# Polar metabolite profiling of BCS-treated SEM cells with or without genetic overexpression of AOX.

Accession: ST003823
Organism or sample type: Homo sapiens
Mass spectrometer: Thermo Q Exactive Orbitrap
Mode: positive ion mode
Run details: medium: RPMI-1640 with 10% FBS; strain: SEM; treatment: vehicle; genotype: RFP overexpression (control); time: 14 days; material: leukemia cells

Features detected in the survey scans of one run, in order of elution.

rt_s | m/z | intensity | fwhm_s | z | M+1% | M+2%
220 | 446.044 | 5.1e4 | 10 | - | - | -
222 | 146.117 | 1.5e5 | 16 | - | - | -
222 | 131.034 | 1.2e5 | 12 | - | - | -
222 | 385.047 | 1.2e5 | 22 | - | - | -
222 | 209.101 | 1.1e5 | 51 | - | - | -
222 | 445.925 | 9.4e4 | 28 | - | - | -
222 | 269.046 | 8.6e4 | 9 | - | - | -
222 | 95.060 | 7.0e4 | 23 | - | - | -
222 | 164.055 | 4.2e4 | 7 | - | - | -
223 | 111.055 | 2.1e5 | 12 | - | - | -
223 | 214.090 | 2.0e5 | 60 | - | - | -
223 | 412.934 | 1.7e5 | 57 | - | - | -
223 | 235.007 | 1.0e5 | 12 | - | - | -
223 | 481.940 | 7.3e4 | 53 | - | - | -
223 | 368.262 | 5.8e4 | 53 | - | - | -
223 | 174.076 | 3.9e4 | 16 | - | - | -
223 | 242.211 | 3.9e4 | 32 | - | - | -
224 | 113.071 | 4.2e5 | 13 | - | - | -
224 | 168.065 | 2.2e5 | 16 | - | - | -
224 | 150.055 | 1.0e5 | 13 | - | - | -
224 | 195.076 | 7.8e4 | 26 | - | - | -
224 | 136.075 | 4.5e4 | 29 | - | - | -
226 | 213.098 | 2.9e5 | 90 | 1 | 10 | -
226 | 377.143 | 8.4e4 | 22 | - | - | -
226 | 577.943 | 5.3e4 | 16 | - | - | -
226 | 283.189 | 5.0e4 | 38 | - | - | -
226 | 156.138 | 4.3e4 | 10 | - | - | -
227 | 271.063 | 7.0e4 | 26 | - | - | -
227 | 272.112 | 6.6e4 | 23 | - | - | -
227 | 171.076 | 6.6e4 | 29 | - | - | -
227 | 175.144 | 5.4e4 | 32 | - | - | -
227 | 509.921 | 5.0e4 | 21 | - | - | -
227 | 169.122 | 4.8e4 | 26 | - | - | -
227 | 251.200 | 4.6e4 | 12 | - | - | -
227 | 261.242 | 4.5e4 | 22 | - | - | -
227 | 243.206 | 4.2e4 | 16 | - | - | -
227 | 87.623 | 4.1e4 | 15 | - | - | -
227 | 235.169 | 4.0e4 | 9 | - | - | -
227 | 107.070 | 3.9e4 | 7 | - | - | -
227 | 245.193 | 3.6e4 | 12 | - | - | -
229 | 226.074 | 1.4e5 | 21 | - | - | -
229 | 314.146 | 5.9e4 | 127 | - | - | -
229 | 760.211 | 5.2e4 | 32 | - | - | -
229 | 71.085 | 4.9e4 | 43 | - | - | -
229 | 384.293 | 4.2e4 | 22 | - | - | -
230 | 816.696 | 5.0e4 | 28 | - | - | -
230 | 195.138 | 4.7e4 | 114 | - | - | -
230 | 90.546 | 4.1e4 | 22 | - | - | -
230 | 221.138 | 3.7e4 | 15 | - | - | -
230 | 125.096 | 3.5e4 | 13 | - | - | -
232 | 270.060 | 4.3e5 | 31 | - | - | -
232 | 242.284 | 1.2e5 | 37 | - | - | -
232 | 157.072 | 6.3e4 | 13 | - | - | -
232 | 202.143 | 4.5e4 | 12 | - | - | -
232 | 200.091 | 4.3e4 | 15 | - | - | -
233 | 487.003 | 2.1e5 | 41 | 1 | 25 | -
233 | 143.081 | 1.1e5 | 19 | - | - | -
233 | 203.102 | 5.7e4 | 26 | - | - | -
233 | 279.179 | 5.0e4 | 51 | - | - | -
233 | 87.104 | 4.6e4 | 9 | - | - | -
233 | 177.112 | 4.3e4 | 21 | - | - | -
233 | 89.996 | 4.2e4 | 7 | - | - | -
235 | 474.007 | 3.7e5 | 72 | - | - | -
235 | 446.224 | 1.1e5 | 62 | - | - | -
235 | 445.915 | 8.2e4 | 6 | - | - | -
235 | 476.003 | 6.8e4 | 47 | - | - | -
235 | 459.991 | 6.0e4 | 34 | - | - | -
235 | 119.085 | 5.0e4 | 23 | - | - | -
235 | 217.082 | 3.8e4 | 13 | - | - | -
236 | 199.027 | 3.2e5 | 19 | - | - | -
236 | 213.087 | 1.8e5 | 64 | - | - | -
236 | 446.026 | 1.1e5 | 59 | - | - | -
236 | 447.939 | 7.3e4 | 10 | - | - | -
236 | 115.075 | 6.5e4 | 37 | - | - | -
236 | 400.253 | 5.5e4 | 62 | - | - | -
236 | 304.247 | 4.2e4 | 12 | - | - | -
238 | 201.024 | 1.3e5 | 16 | - | - | -
238 | 331.146 | 1.0e5 | 19 | - | - | -
238 | 259.081 | 9.6e4 | 56 | - | - | -
238 | 445.907 | 6.7e4 | 15 | - | - | -
238 | 181.016 | 5.8e4 | 12 | - | - | -
238 | 281.138 | 4.1e4 | 22 | - | - | -
239 | 267.195 | 4.3e4 | 34 | - | - | -
239 | 283.189 | 4.0e4 | 21 | - | - | -
239 | 227.127 | 4.0e4 | 15 | - | - | -
241 | 181.090 | 1.0e5 | 31 | - | - | -
241 | 103.050 | 7.9e4 | 18 | - | - | -
241 | 140.107 | 6.8e4 | 16 | - | - | -
241 | 293.174 | 5.2e4 | 32 | - | - | -
241 | 459.973 | 5.0e4 | 28 | - | - | -
241 | 184.038 | 4.9e4 | 10 | - | - | -
242 | 175.082 | 3.7e5 | 15 | - | - | -
242 | 230.065 | 2.3e5 | 18 | - | - | -
242 | 232.081 | 1.4e5 | 16 | - | - | -
242 | 450.971 | 7.9e4 | 12 | - | - | -
242 | 191.067 | 6.9e4 | 28 | - | - | -
242 | 509.922 | 6.5e4 | 13 | - | - | -
242 | 197.128 | 6.1e4 | 25 | - | - | -
244 | 150.112 | 2.3e5 | 15 | - | - | -
244 | 475.011 | 8.8e4 | 66 | - | - | -
